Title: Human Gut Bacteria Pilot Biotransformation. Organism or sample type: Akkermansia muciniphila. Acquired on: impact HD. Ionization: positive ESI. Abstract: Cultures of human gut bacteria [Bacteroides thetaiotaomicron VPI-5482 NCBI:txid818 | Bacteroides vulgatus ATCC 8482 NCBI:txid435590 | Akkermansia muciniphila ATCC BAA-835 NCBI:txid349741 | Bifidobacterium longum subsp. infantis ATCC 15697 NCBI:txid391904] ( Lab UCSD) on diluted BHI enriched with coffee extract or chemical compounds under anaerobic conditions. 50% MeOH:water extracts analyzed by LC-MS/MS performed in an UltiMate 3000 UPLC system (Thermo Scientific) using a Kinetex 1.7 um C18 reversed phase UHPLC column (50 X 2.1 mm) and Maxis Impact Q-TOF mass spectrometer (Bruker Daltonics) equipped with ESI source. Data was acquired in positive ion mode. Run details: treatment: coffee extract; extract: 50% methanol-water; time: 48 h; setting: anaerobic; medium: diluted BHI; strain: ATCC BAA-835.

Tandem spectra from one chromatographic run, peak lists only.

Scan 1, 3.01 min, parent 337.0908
70.0109 (35), 84.0312 (25), 110.0279 (100), 120.0396 (21), 129.0625 (20), 130.0476 (11), 147.0766 (19), 155.0539 (9), 179.9326 (9), 197.9475 (12), 215.9589 (13), 217.1075 (11), 239.0918 (15), 244.1440 (23), 266.1389 (9), 274.9568 (10), 292.9669 (18), 337.0909 (15)

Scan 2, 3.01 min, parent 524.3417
70.0112 (17), 116.0275 (27), 120.0394 (12), 136.0374 (16), 155.0470 (8), 169.1014 (100), 170.1060 (15), 185.1342 (14), 197.1002 (57), 198.1029 (9), 211.1187 (15), 213.1325 (26), 215.1164 (8), 217.1069 (8), 233.1067 (8), 263.1189 (12), 310.1982 (16), 312.1759 (22)

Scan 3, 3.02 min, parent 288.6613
70.0112 (26), 86.0464 (8), 110.0281 (100), 111.0330 (5), 116.0270 (31), 129.0608 (6), 138.0283 (11), 178.1025 (41), 179.1069 (5), 183.1220 (4), 206.1013 (8), 211.1192 (5), 213.1324 (4), 223.1309 (81), 224.1347 (12), 233.1191 (5), 251.1296 (32), 252.1319 (8)

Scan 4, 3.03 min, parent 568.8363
70.0113 (7), 86.0472 (2), 129.0622 (7), 133.0217 (5), 198.0954 (3), 213.0607 (13), 226.0943 (17), 227.0973 (2), 230.0895 (100), 231.0925 (10), 243.1131 (2), 329.1669 (2), 339.1889 (11), 340.1913 (2), 440.2434 (3), 468.2396 (22), 469.2440 (5), 553.3339 (3)

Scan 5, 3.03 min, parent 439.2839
70.0115 (18), 84.0306 (3), 86.0470 (15), 110.0272 (5), 116.0285 (20), 120.0382 (3), 126.0147 (4), 183.1188 (100), 184.1216 (11), 211.1182 (96), 212.1213 (15), 213.1260 (4), 229.1308 (18), 230.1355 (3), 324.2128 (13), 325.2163 (3), 326.1928 (10), 439.2843 (8)

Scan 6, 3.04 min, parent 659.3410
70.0110 (7), 120.0401 (13), 141.0646 (18), 169.0646 (31), 199.0797 (16), 217.1088 (5), 227.0783 (37), 229.0933 (12), 245.1038 (8), 247.1066 (7), 298.1374 (7), 316.1488 (10), 326.1572 (5), 344.1684 (100), 345.1712 (19), 491.2444 (17), 588.2974 (5), 659.3406 (31)

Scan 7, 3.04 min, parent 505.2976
70.0111 (8), 72.0268 (2), 86.0469 (8), 110.0278 (4), 120.0397 (5), 129.0611 (3), 136.0371 (36), 137.0405 (3), 171.0438 (1), 183.1186 (7), 227.0746 (1), 229.1309 (100), 230.1348 (12), 231.1351 (1), 243.1089 (1), 244.1415 (2), 249.1376 (14), 250.1394 (2)

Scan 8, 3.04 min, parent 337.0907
70.0123 (42), 84.0306 (34), 86.0471 (17), 101.9048 (14), 110.0278 (100), 116.9442 (17), 120.0403 (15), 129.0625 (29), 130.0459 (12), 147.0764 (24), 179.9316 (12), 197.9454 (27), 215.9577 (31), 217.1080 (25), 244.1432 (49), 274.9540 (13), 292.9695 (15), 337.0910 (16)

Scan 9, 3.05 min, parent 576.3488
86.0469 (7), 110.0277 (33), 116.0286 (22), 138.0289 (8), 178.1040 (19), 183.1191 (57), 206.1018 (8), 211.1179 (59), 212.1202 (15), 223.1308 (100), 224.1334 (9), 229.1305 (15), 251.1289 (86), 252.1315 (13), 326.1928 (40), 327.1963 (8), 461.2813 (15), 576.3493 (20)

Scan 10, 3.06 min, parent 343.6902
70.0114 (54), 112.0437 (24), 120.0392 (9), 127.0464 (10), 140.0447 (7), 142.0609 (11), 154.0629 (6), 155.0469 (19), 157.0738 (15), 169.0756 (37), 186.1053 (23), 197.0752 (25), 214.1040 (100), 215.1063 (10), 217.1078 (15), 229.1309 (50), 230.1346 (6), 311.1674 (16)

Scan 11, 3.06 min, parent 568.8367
70.0110 (6), 86.0469 (3), 129.0616 (6), 133.0216 (6), 186.0931 (3), 198.0967 (3), 213.0611 (12), 226.0944 (15), 228.1465 (2), 230.0896 (100), 231.0918 (12), 243.1135 (3), 329.1674 (3), 339.1887 (9), 468.2396 (17), 469.2421 (5), 553.3320 (2), 566.3605 (2)

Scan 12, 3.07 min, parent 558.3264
70.0114 (7), 86.0467 (3), 98.0127 (2), 120.0389 (2), 126.0145 (4), 167.0851 (2), 171.1169 (8), 195.0847 (5), 197.1021 (2), 199.1157 (5), 200.1136 (5), 229.1308 (2), 263.1183 (91), 264.1216 (16), 360.1798 (100), 361.1839 (17), 362.1839 (4), 537.2729 (3)

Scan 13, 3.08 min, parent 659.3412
70.0108 (9), 86.0482 (8), 120.0394 (12), 141.0654 (19), 169.0645 (36), 199.0803 (12), 217.1084 (11), 227.0783 (32), 229.0936 (12), 244.1079 (6), 245.0964 (11), 247.1080 (11), 298.1355 (10), 316.1496 (11), 344.1683 (100), 345.1718 (23), 491.2451 (12), 659.3419 (26)

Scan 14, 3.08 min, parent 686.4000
86.0480 (3), 157.0717 (5), 169.0759 (4), 183.1214 (2), 197.0729 (3), 214.1015 (3), 226.0939 (2), 229.1334 (8), 230.0913 (2), 302.1341 (2), 413.2229 (4), 441.2166 (2), 556.2870 (3), 573.3129 (8), 574.3141 (4), 669.3757 (11), 670.3798 (6), 686.4019 (100)

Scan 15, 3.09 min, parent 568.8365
70.0121 (6), 86.0472 (3), 129.0626 (6), 133.0228 (4), 183.1197 (2), 198.0959 (2), 213.0613 (10), 215.1109 (2), 226.0945 (16), 227.0937 (2), 230.0899 (100), 231.0927 (10), 243.1131 (3), 329.1693 (3), 339.1901 (9), 468.2386 (19), 469.2426 (6), 567.3165 (2)

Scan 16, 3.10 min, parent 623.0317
217.1083 (20), 233.0722 (8), 245.1068 (13), 261.0712 (7), 289.9257 (5), 331.9397 (8), 351.9471 (5), 360.1810 (9), 393.9602 (18), 413.9694 (12), 415.9640 (10), 455.9809 (13), 475.9877 (17), 477.9832 (28), 540.0036 (83), 541.0071 (8), 558.0150 (29), 623.0324 (100)

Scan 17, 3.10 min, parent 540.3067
70.0109 (11), 86.0465 (10), 126.0146 (6), 155.0833 (14), 183.0831 (11), 195.0836 (5), 200.1110 (44), 201.0963 (7), 201.1149 (10), 215.1134 (100), 216.1161 (13), 228.1075 (16), 294.1674 (6), 308.1785 (13), 391.2234 (6), 409.2358 (8), 537.3022 (14), 538.3072 (7)

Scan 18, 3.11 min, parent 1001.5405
215.1133 (26), 258.0856 (17), 292.1116 (17), 310.1974 (20), 367.2201 (19), 421.1637 (46), 422.1639 (20), 518.2183 (19), 581.3649 (79), 582.3685 (39), 617.2923 (38), 618.2934 (22), 710.4131 (23), 730.3814 (53), 731.3865 (30), 787.4019 (75), 788.4101 (34), 1001.5419 (100)

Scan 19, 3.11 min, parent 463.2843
86.0465 (61), 102.0095 (24), 115.0448 (15), 118.0459 (20), 120.0403 (11), 129.0627 (39), 183.1194 (11), 198.0961 (21), 223.1290 (12), 226.0940 (100), 227.0948 (15), 228.1445 (12), 229.1314 (11), 231.1462 (23), 243.1149 (13), 339.1882 (53), 340.1926 (24), 453.2728 (23)

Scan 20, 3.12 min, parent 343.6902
70.0112 (57), 110.0284 (14), 112.0435 (26), 120.0394 (13), 127.0462 (15), 142.0596 (8), 154.0627 (9), 155.0468 (17), 157.0737 (10), 163.0424 (8), 169.0758 (35), 186.1045 (19), 197.0743 (36), 214.1039 (100), 215.1061 (16), 217.1074 (16), 229.1301 (36), 311.1673 (16)

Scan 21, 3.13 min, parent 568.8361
70.0110 (5), 86.0468 (4), 102.0087 (4), 110.0278 (3), 129.0626 (8), 133.0236 (4), 183.1169 (6), 198.0967 (5), 213.0621 (12), 226.0951 (12), 228.1449 (4), 230.0898 (100), 231.0939 (11), 243.1125 (4), 339.1891 (13), 340.1940 (3), 468.2394 (14), 469.2401 (5)

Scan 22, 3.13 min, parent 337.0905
70.0107 (23), 84.0308 (16), 86.0474 (9), 110.0277 (100), 116.0275 (12), 120.0395 (15), 129.0625 (26), 130.0490 (17), 147.0764 (15), 197.9464 (24), 215.9588 (17), 217.1056 (11), 237.1096 (18), 244.1438 (29), 266.1432 (11), 274.9534 (10), 292.9682 (15), 337.0885 (15)

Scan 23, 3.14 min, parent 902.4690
184.0762 (7), 212.0758 (37), 229.1306 (73), 230.1341 (13), 326.1571 (4), 332.1089 (7), 343.1832 (7), 350.1223 (25), 435.2154 (12), 440.2440 (100), 441.2478 (23), 447.1849 (5), 463.2169 (13), 560.2646 (6), 674.3145 (13), 675.3177 (5), 885.4447 (5), 902.4730 (19)

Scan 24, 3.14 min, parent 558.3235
70.0110 (16), 120.0397 (17), 136.0374 (60), 183.1163 (11), 217.1060 (43), 235.1204 (36), 236.1267 (12), 244.1444 (31), 245.1051 (15), 252.1140 (12), 263.1191 (57), 264.1243 (10), 304.6745 (10), 337.2090 (35), 360.1790 (100), 361.1823 (33), 365.2032 (18), 426.7478 (16)

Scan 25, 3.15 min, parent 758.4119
70.0110 (4), 171.0810 (3), 199.0799 (8), 217.1080 (19), 227.0781 (25), 229.0936 (5), 245.1060 (14), 247.1069 (5), 268.1462 (10), 344.1687 (100), 345.1715 (17), 387.2294 (4), 415.2247 (4), 471.2179 (4), 491.2458 (8), 588.3018 (33), 589.3046 (13), 758.4139 (7)

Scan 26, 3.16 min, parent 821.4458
169.1018 (48), 197.0996 (11), 215.1130 (92), 272.1407 (50), 273.1460 (10), 338.1218 (39), 367.2231 (13), 385.2354 (31), 409.1987 (50), 410.2038 (11), 437.1954 (100), 438.1972 (18), 550.2855 (38), 551.2869 (14), 581.3644 (26), 582.3690 (9), 607.3084 (29), 608.3107 (13)

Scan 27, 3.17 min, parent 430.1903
70.0116 (12), 72.0274 (9), 83.9943 (8), 86.0480 (15), 104.0082 (9), 110.0277 (10), 129.0645 (10), 136.0383 (9), 183.1203 (11), 217.1051 (9), 310.1440 (52), 316.1272 (23), 330.1281 (19), 380.6524 (100), 381.1571 (44), 381.6593 (9), 423.1794 (10), 430.1929 (70)

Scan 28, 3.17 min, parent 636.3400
70.0112 (11), 116.0285 (22), 120.0393 (17), 136.0396 (8), 183.1174 (7), 230.0897 (6), 233.1045 (100), 233.1416 (27), 234.1078 (17), 261.1039 (79), 261.1376 (23), 262.1083 (13), 279.1149 (25), 280.1192 (5), 358.1999 (12), 359.2069 (6), 376.1754 (31), 377.1776 (15)

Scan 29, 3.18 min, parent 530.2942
70.0110 (11), 120.0388 (6), 127.0466 (35), 128.0490 (3), 155.0466 (50), 156.0500 (5), 183.1183 (4), 217.1081 (3), 229.1306 (100), 230.1339 (14), 245.1041 (2), 274.1353 (4), 284.1210 (7), 285.1230 (2), 302.1325 (6), 376.2135 (3), 399.1956 (2), 530.2952 (2)

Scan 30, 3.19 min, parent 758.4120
70.0109 (4), 199.0799 (8), 217.1082 (18), 227.0781 (23), 229.0926 (4), 245.1052 (14), 247.1069 (4), 268.1456 (11), 326.1566 (4), 344.1686 (100), 345.1715 (18), 387.2287 (4), 415.2269 (5), 471.2175 (4), 491.2452 (7), 588.3021 (32), 589.3061 (12), 758.4128 (9)

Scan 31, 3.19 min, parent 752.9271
215.1131 (100), 216.1163 (13), 226.0931 (12), 316.1708 (15), 340.1473 (29), 344.1674 (27), 425.2417 (8), 453.2392 (36), 454.2416 (10), 537.2972 (8), 588.2999 (13), 625.3681 (7), 635.3519 (15), 636.3442 (9), 638.3524 (27), 639.3562 (8), 653.3643 (40), 654.3674 (13)

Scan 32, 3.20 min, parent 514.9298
70.0119 (17), 86.0465 (16), 116.0276 (9), 136.0385 (7), 173.0967 (100), 174.0993 (12), 198.0945 (11), 201.0951 (10), 215.1131 (13), 226.0953 (14), 227.0979 (6), 340.1466 (16), 385.6855 (6), 401.6736 (7), 453.2360 (7), 458.6917 (17), 459.1902 (6), 500.2488 (6)

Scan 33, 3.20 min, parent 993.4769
233.1055 (39), 261.1032 (66), 279.1143 (14), 358.1238 (48), 376.1764 (100), 377.1780 (32), 488.1776 (14), 489.2657 (44), 505.1990 (61), 506.1944 (21), 573.2679 (17), 590.2951 (22), 601.2662 (19), 618.2898 (77), 619.2889 (41), 878.4141 (20), 879.4119 (15), 993.4780 (16)

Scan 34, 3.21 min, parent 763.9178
173.0956 (41), 201.0947 (13), 215.1125 (100), 216.1149 (16), 226.0939 (37), 244.1084 (22), 316.1724 (21), 340.1459 (34), 344.1681 (13), 345.1726 (24), 346.1762 (14), 453.2368 (33), 590.3115 (16), 653.3652 (20), 654.3651 (17), 663.8571 (70), 664.3597 (43), 664.8613 (31)

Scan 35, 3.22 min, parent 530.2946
70.0115 (12), 120.0401 (8), 127.0467 (36), 128.0498 (2), 155.0467 (53), 156.0495 (5), 183.1184 (4), 217.1081 (5), 229.1307 (100), 230.1344 (15), 245.1047 (3), 274.1369 (2), 284.1199 (6), 302.1347 (5), 303.1367 (1), 371.1931 (1), 376.2143 (3), 399.1933 (3)

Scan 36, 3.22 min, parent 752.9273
215.1136 (100), 216.1158 (13), 226.0944 (12), 316.1707 (10), 340.1476 (25), 344.1690 (11), 425.2418 (9), 453.2396 (25), 454.2436 (8), 537.2950 (8), 540.2761 (9), 625.3672 (7), 635.3559 (15), 636.3450 (8), 638.3505 (23), 639.3567 (7), 653.3630 (31), 654.3643 (13)

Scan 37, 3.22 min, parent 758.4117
70.0112 (8), 171.0795 (7), 199.0799 (17), 215.1136 (8), 217.1068 (16), 227.0796 (29), 245.1063 (13), 268.1445 (11), 340.1480 (13), 344.1693 (100), 345.1718 (22), 387.2289 (9), 415.2247 (7), 453.2338 (7), 491.2492 (7), 588.3021 (37), 589.3065 (12), 758.4153 (10)

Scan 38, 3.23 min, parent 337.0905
70.0096 (18), 84.0308 (23), 98.9287 (23), 101.9070 (12), 110.0274 (100), 116.9439 (24), 120.0403 (12), 129.0620 (27), 147.0776 (19), 179.9342 (27), 197.9463 (54), 215.9576 (20), 244.1450 (30), 248.1281 (12), 266.1463 (17), 274.9590 (18), 292.9685 (19), 337.0927 (32)

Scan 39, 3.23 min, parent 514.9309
70.0112 (6), 86.0479 (5), 120.0395 (13), 171.1164 (31), 173.0972 (9), 199.1170 (14), 209.0663 (6), 215.1129 (5), 217.1074 (10), 245.0922 (100), 246.0968 (11), 342.1689 (20), 358.2010 (8), 427.2616 (15), 455.2590 (32), 456.2614 (9), 472.2856 (15), 486.2649 (7)

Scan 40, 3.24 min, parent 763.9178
86.0466 (13), 120.0401 (17), 173.0992 (13), 201.0960 (14), 215.1134 (100), 226.0929 (17), 229.1297 (34), 230.0904 (17), 244.1067 (13), 316.1695 (13), 340.1480 (29), 344.1685 (10), 345.1677 (13), 453.2340 (23), 454.2425 (10), 654.3699 (10), 663.8627 (44), 664.3649 (30)

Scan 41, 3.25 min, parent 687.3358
70.0114 (7), 120.0391 (4), 167.0487 (4), 189.0576 (5), 212.0766 (18), 217.0567 (20), 229.1307 (100), 230.1329 (14), 288.1016 (10), 309.1280 (6), 343.1849 (6), 428.2058 (6), 440.2435 (22), 441.2458 (6), 516.2070 (6), 534.2169 (15), 535.2207 (6), 647.3059 (6)

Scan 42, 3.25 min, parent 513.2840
70.0113 (8), 120.0392 (11), 171.1177 (27), 195.0842 (7), 199.1161 (9), 209.0659 (6), 217.1088 (10), 227.0788 (6), 245.0918 (100), 246.0941 (13), 342.1681 (25), 343.1704 (7), 358.2007 (7), 427.2618 (13), 455.2590 (32), 456.2644 (8), 472.2873 (12), 486.2661 (6)

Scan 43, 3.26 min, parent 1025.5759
245.0907 (4), 342.1682 (9), 355.1481 (4), 373.1611 (6), 455.2592 (10), 486.2635 (4), 583.3234 (31), 584.3262 (10), 653.4045 (9), 654.4073 (4), 682.3913 (4), 781.4648 (38), 782.4681 (19), 783.4720 (4), 827.4346 (100), 828.4393 (45), 829.4431 (12), 1025.5759 (41)

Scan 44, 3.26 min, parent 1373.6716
212.0764 (23), 229.1300 (38), 440.2444 (100), 441.2468 (28), 534.2152 (14), 553.3332 (14), 647.2996 (11), 821.3370 (24), 822.3430 (11), 906.4288 (16), 916.4156 (22), 934.4225 (96), 935.4258 (49), 936.4268 (17), 1086.5518 (9), 1145.5333 (13), 1146.5203 (10), 1373.6724 (81)

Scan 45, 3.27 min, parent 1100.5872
217.1084 (6), 230.0893 (16), 245.1045 (6), 263.1196 (6), 337.2089 (18), 360.1788 (6), 365.2080 (33), 366.2093 (7), 440.2442 (6), 594.3241 (100), 595.3260 (31), 596.3317 (6), 609.3391 (13), 838.4520 (34), 839.4561 (17), 871.4751 (17), 872.4822 (9), 1100.5862 (74)

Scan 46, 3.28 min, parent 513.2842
70.0108 (12), 72.0280 (6), 120.0385 (10), 171.1173 (34), 195.0846 (6), 199.1153 (9), 209.0651 (6), 217.1079 (10), 245.0924 (100), 246.0945 (11), 342.1673 (26), 355.1517 (6), 358.1998 (9), 427.2631 (13), 455.2590 (31), 456.2609 (10), 472.2849 (12), 486.2657 (7)

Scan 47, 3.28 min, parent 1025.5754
199.1151 (3), 245.0915 (5), 342.1661 (8), 373.1621 (7), 455.2571 (10), 555.3311 (4), 583.3231 (30), 584.3248 (12), 653.4038 (8), 654.4014 (3), 682.3959 (5), 781.4658 (39), 782.4691 (18), 783.4749 (5), 827.4360 (100), 828.4390 (43), 829.4401 (13), 1025.5753 (43)

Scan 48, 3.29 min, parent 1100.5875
230.0889 (16), 245.1067 (7), 263.1187 (8), 337.2084 (17), 360.1805 (7), 365.2069 (37), 366.2094 (7), 440.2417 (9), 594.3244 (100), 595.3266 (34), 596.3281 (8), 609.3367 (15), 838.4515 (38), 839.4548 (19), 840.4546 (6), 871.4776 (21), 872.4776 (10), 1100.5880 (81)

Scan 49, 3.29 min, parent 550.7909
70.0120 (8), 136.0374 (25), 155.0469 (14), 183.1188 (13), 213.0603 (15), 217.1087 (12), 230.0899 (100), 231.0920 (13), 235.1209 (20), 240.1473 (7), 245.1072 (9), 252.1122 (13), 263.1201 (9), 337.2096 (37), 338.2122 (6), 365.2071 (22), 366.2095 (6), 399.1955 (8)

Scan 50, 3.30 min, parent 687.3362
120.0397 (13), 195.0851 (9), 212.0764 (10), 217.0585 (12), 223.1293 (7), 229.1314 (100), 230.1347 (11), 251.1319 (13), 296.1437 (7), 309.1291 (10), 331.1456 (10), 428.2071 (27), 439.2852 (15), 440.2442 (10), 461.2797 (12), 485.2330 (8), 534.2198 (13), 685.3697 (59)

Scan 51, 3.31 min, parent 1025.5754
245.0906 (9), 342.1655 (7), 373.1621 (8), 455.2574 (12), 555.3289 (5), 583.3239 (42), 584.3256 (13), 653.4044 (8), 654.3994 (6), 682.3912 (17), 683.3961 (8), 781.4649 (42), 782.4688 (19), 827.4349 (100), 828.4368 (51), 829.4384 (14), 926.5028 (6), 1025.5775 (48)

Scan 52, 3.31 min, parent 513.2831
70.0112 (12), 120.0394 (10), 171.1174 (36), 199.1152 (11), 217.1066 (9), 226.1329 (7), 227.0776 (17), 245.0918 (100), 246.0925 (20), 342.1677 (25), 343.1732 (10), 358.1999 (12), 427.2639 (10), 455.2575 (39), 456.2670 (12), 472.2884 (11), 473.2920 (10), 486.2664 (10)

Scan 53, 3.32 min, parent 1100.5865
183.1193 (5), 230.0883 (11), 245.1063 (6), 263.1163 (9), 337.2099 (21), 365.2054 (37), 366.2117 (6), 399.1905 (6), 440.2481 (5), 594.3241 (100), 595.3260 (30), 609.3434 (12), 838.4497 (48), 839.4468 (12), 840.4615 (7), 871.4879 (19), 872.4785 (9), 1100.5853 (71)

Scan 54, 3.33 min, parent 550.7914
70.0116 (16), 136.0374 (25), 155.0480 (12), 183.1177 (12), 213.0632 (13), 217.1080 (12), 229.1313 (16), 230.0886 (100), 231.0929 (11), 235.1184 (13), 245.1083 (11), 263.1187 (11), 337.0927 (12), 337.2112 (27), 338.2135 (9), 365.2054 (32), 366.2095 (10), 399.1912 (10)

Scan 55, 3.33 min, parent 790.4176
120.0393 (12), 136.0374 (8), 155.0469 (15), 229.1302 (56), 230.1350 (8), 233.1046 (18), 245.1044 (6), 261.1028 (29), 270.1268 (6), 286.1578 (19), 383.2181 (100), 384.2202 (24), 408.1830 (9), 505.2373 (6), 530.2925 (17), 562.2621 (10), 627.3506 (6), 790.4183 (84)

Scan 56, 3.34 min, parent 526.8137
70.0114 (11), 86.0479 (11), 127.0469 (4), 143.0811 (5), 155.0455 (7), 169.1021 (6), 171.0801 (7), 183.1192 (5), 229.1309 (100), 230.1341 (14), 313.6772 (9), 342.1906 (7), 376.2057 (4), 398.7370 (6), 410.2431 (5), 441.7549 (11), 442.2590 (5), 523.3306 (6)

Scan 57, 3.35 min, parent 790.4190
120.0389 (10), 136.0372 (8), 155.0471 (15), 217.1089 (8), 229.1303 (71), 233.1043 (23), 245.1074 (14), 261.1032 (29), 286.1598 (36), 287.1621 (7), 383.2180 (100), 384.2214 (30), 399.1921 (9), 408.1825 (16), 505.2372 (9), 530.2928 (17), 627.3490 (10), 790.4167 (94)

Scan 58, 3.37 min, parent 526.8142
70.0113 (15), 86.0472 (11), 155.0462 (6), 171.0819 (5), 183.1189 (5), 229.1313 (100), 230.1316 (13), 240.1361 (5), 313.6785 (9), 314.1767 (4), 325.1947 (4), 327.6763 (7), 353.2146 (6), 376.2091 (4), 398.7311 (6), 410.2440 (6), 441.7576 (9), 523.3386 (4)

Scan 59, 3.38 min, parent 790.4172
70.0118 (12), 86.0458 (9), 116.0255 (11), 120.0374 (9), 136.0390 (9), 229.1299 (67), 230.1292 (15), 233.1064 (16), 244.1083 (9), 245.1072 (12), 261.1049 (22), 286.1582 (35), 340.1484 (9), 383.2194 (100), 384.2201 (22), 530.2927 (27), 547.2452 (10), 790.4166 (84)

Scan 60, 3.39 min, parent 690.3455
120.0411 (12), 167.0859 (10), 169.1035 (10), 226.0936 (16), 229.1277 (25), 230.1301 (11), 278.1293 (11), 296.1468 (13), 323.1564 (24), 331.1449 (25), 395.2284 (11), 409.1951 (13), 428.2059 (100), 429.2119 (15), 485.2365 (13), 631.2725 (10), 682.8614 (10), 687.3962 (10)
